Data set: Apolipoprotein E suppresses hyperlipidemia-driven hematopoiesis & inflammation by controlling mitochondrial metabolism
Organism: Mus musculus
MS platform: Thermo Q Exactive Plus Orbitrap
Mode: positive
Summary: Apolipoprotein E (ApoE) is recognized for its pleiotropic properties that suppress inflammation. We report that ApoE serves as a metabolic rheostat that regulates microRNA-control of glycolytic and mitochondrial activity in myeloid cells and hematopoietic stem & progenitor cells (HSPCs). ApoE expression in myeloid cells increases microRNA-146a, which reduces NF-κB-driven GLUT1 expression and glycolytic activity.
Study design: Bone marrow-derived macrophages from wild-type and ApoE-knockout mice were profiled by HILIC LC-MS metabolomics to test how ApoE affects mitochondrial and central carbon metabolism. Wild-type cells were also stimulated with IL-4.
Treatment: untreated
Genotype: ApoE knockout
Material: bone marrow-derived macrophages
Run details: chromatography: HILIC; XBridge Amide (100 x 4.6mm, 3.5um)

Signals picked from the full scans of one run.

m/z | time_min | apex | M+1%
473.553 | 7.37 | 7.0e4 | -
712.565 | 7.37 | 5.9e4 | -
425.137 | 7.40 | 7.0e5 | 25
207.113 | 7.40 | 3.2e5 | -
735.991 | 7.40 | 1.8e5 | -
739.986 | 7.40 | 9.1e4 | -
144.081 | 7.40 | 7.4e4 | -
470.557 | 7.40 | 6.5e4 | -
166.083 | 7.42 | 2.6e5 | -
495.062 | 7.42 | 1.9e5 | -
339.048 | 7.42 | 1.3e5 | -
130.159 | 7.42 | 8.8e4 | -
365.550 | 7.42 | 7.9e4 | -
819.072 | 7.42 | 6.1e4 | -
366.548 | 7.42 | 5.9e4 | -
553.058 | 7.45 | 5.4e5 | -
395.047 | 7.45 | 1.6e5 | -
402.233 | 7.45 | 1.2e5 | -
118.065 | 7.45 | 7.9e4 | -
104.112 | 7.48 | 5.1e5 | -
104.095 | 7.48 | 5.0e5 | -
104.118 | 7.48 | 3.8e5 | -
104.145 | 7.48 | 3.7e5 | -
447.051 | 7.48 | 2.1e5 | -
720.053 | 7.48 | 1.8e5 | -
722.014 | 7.48 | 1.8e5 | -
192.121 | 7.48 | 1.6e5 | -
250.127 | 7.48 | 9.3e4 | -
420.550 | 7.48 | 9.0e4 | -
443.057 | 7.48 | 7.5e4 | -
714.027 | 7.48 | 5.7e4 | -
79.893 | 7.48 | 5.6e4 | -
449.049 | 7.48 | 4.8e4 | -
78.563 | 7.48 | 4.1e4 | -
146.980 | 7.51 | 1.1e6 | -
226.091 | 7.51 | 7.1e5 | -
60.081 | 7.51 | 4.7e5 | -
88.076 | 7.51 | 4.2e5 | -
718.057 | 7.51 | 3.7e5 | -
393.050 | 7.51 | 2.9e5 | -
